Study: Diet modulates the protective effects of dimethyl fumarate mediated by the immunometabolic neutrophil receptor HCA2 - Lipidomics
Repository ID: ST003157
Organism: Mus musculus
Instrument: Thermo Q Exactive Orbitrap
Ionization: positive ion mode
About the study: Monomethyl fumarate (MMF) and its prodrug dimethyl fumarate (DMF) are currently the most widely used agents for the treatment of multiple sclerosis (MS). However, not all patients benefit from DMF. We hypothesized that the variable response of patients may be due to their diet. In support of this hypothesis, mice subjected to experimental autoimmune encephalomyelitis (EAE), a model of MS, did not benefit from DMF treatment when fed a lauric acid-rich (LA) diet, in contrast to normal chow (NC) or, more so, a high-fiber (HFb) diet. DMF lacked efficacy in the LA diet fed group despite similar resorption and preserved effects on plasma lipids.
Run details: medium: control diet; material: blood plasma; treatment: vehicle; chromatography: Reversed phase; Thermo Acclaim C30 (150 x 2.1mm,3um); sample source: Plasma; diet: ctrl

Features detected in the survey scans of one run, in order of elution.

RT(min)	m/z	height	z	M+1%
13.67	881.6402	6.2e5	1	54
13.67	886.5944	6.1e5	1	53
13.67	864.6124	5.9e5	1	53
13.67	908.5768	4.5e5	1	53
13.67	761.6554	4.2e5	1	59
13.67	906.6099	3.9e5	1	19
13.67	921.5949	3.2e5	1	50
13.67	1108.5673	3.0e5	-	-
13.67	852.6453	2.8e5	1	46
13.67	310.3107	1.8e5	-	-
13.67	796.5871	1.7e5	1	63
13.67	976.5652	1.6e5	1	67
13.67	815.5569	1.5e5	1	48
13.72	810.6392	7.4e5	-	-
13.76	860.5783	4.2e5	1	57
13.76	936.6082	2.2e5	1	47
13.76	921.6644	1.7e5	1	68
13.80	846.6380	8.4e6	1	55
13.80	831.6956	2.0e6	1	53
13.80	868.6204	1.9e6	1	54
13.80	853.6807	6.6e5	1	53
13.80	639.5723	5.3e5	1	50
13.80	805.6378	4.3e5	1	45
13.80	855.6233	4.1e5	1	56
13.80	957.6283	3.8e5	1	65
13.80	882.5604	3.4e5	1	46
13.80	1025.6158	2.6e5	1	54
13.80	764.6418	2.4e5	1	48
13.80	1093.6041	1.7e5	1	61
13.80	782.6542	1.6e5	-	-
13.84	821.6516	8.6e6	1	52
13.84	1492.8889	7.6e6	1	82
13.84	1487.9346	6.1e6	1	88
13.84	1514.8700	1.6e6	1	95
13.84	768.9306	1.2e6	2	88
13.84	889.6408	1.1e6	1	54
13.84	756.5917	9.4e5	1	46
13.84	1582.8591	7.5e5	1	78
13.84	1504.3816	4.8e5	1	53
13.84	1515.3727	4.6e5	1	50
13.84	1452.8965	4.4e5	1	90
13.84	1504.8823	4.2e5	1	37
13.84	615.5721	3.1e5	1	42
13.84	778.5748	2.5e5	1	46
13.84	1572.8297	2.3e5	1	76
13.84	1650.8465	2.3e5	1	86
13.84	1168.2629	2.2e5	2	135
13.84	1267.8287	2.0e5	1	75
13.84	986.7136	1.9e5	1	63
13.84	1599.8490	1.9e5	1	100
13.84	730.6124	1.7e5	-	-
13.84	1718.8350	1.6e5	1	91
13.84	1526.3634	1.6e5	-	-
13.84	1508.8594	1.5e5	1	65
13.84	1526.8650	1.5e5	-	-
13.87	866.6678	2.3e6	-	-
13.87	682.6358	1.0e6	1	46
13.87	844.6884	9.5e5	1	48
13.87	835.6670	7.2e5	1	42
13.87	964.7311	2.8e5	1	67
13.87	634.5755	2.4e5	1	40
13.87	836.9174	2.0e5	2	80
13.87	903.6566	1.9e5	1	43
13.87	612.5936	1.6e5	-	-
13.87	717.5438	1.6e5	1	43
13.87	934.6593	1.5e5	-	-
13.91	664.6251	1.9e5	-	-
13.91	918.6965	1.6e5	1	60
13.95	691.5306	6.4e5	1	43
13.95	1197.8000	1.9e5	1	60
13.95	944.7130	1.8e5	1	63
13.97	1010.7244	5.3e5	1	74
13.97	629.5133	5.3e5	1	44
14.02	780.5927	2.5e6	1	49
14.02	693.5447	1.6e6	1	46
14.02	667.5289	1.5e6	1	42
14.02	830.6079	1.1e6	1	52
14.02	805.6809	9.7e5	1	51
14.02	802.5773	5.7e5	1	49
14.02	824.5582	4.5e5	1	56
14.02	688.5895	4.4e5	1	62
14.02	591.5726	2.9e5	1	42
14.02	662.5737	2.8e5	-	-
14.02	852.5907	2.8e5	1	63
14.02	671.5629	2.6e5	1	46
14.02	655.5291	2.5e5	1	44
14.02	892.5441	1.8e5	1	54
14.05	874.6699	2.5e6	1	59
14.05	776.6188	2.0e6	1	51
14.05	829.6827	5.8e5	1	57
14.05	896.6523	4.4e5	1	56
14.05	798.6009	3.2e5	1	48
14.05	533.4574	2.3e5	1	32
14.05	756.6275	1.6e5	1	44
14.05	709.5193	1.6e5	-	-
14.05	742.5765	1.5e5	-	-
14.05	960.5323	1.5e5	1	50
14.09	773.6557	6.2e6	1	51
14.09	825.6571	3.8e6	1	27
14.09	795.6380	1.5e6	1	44
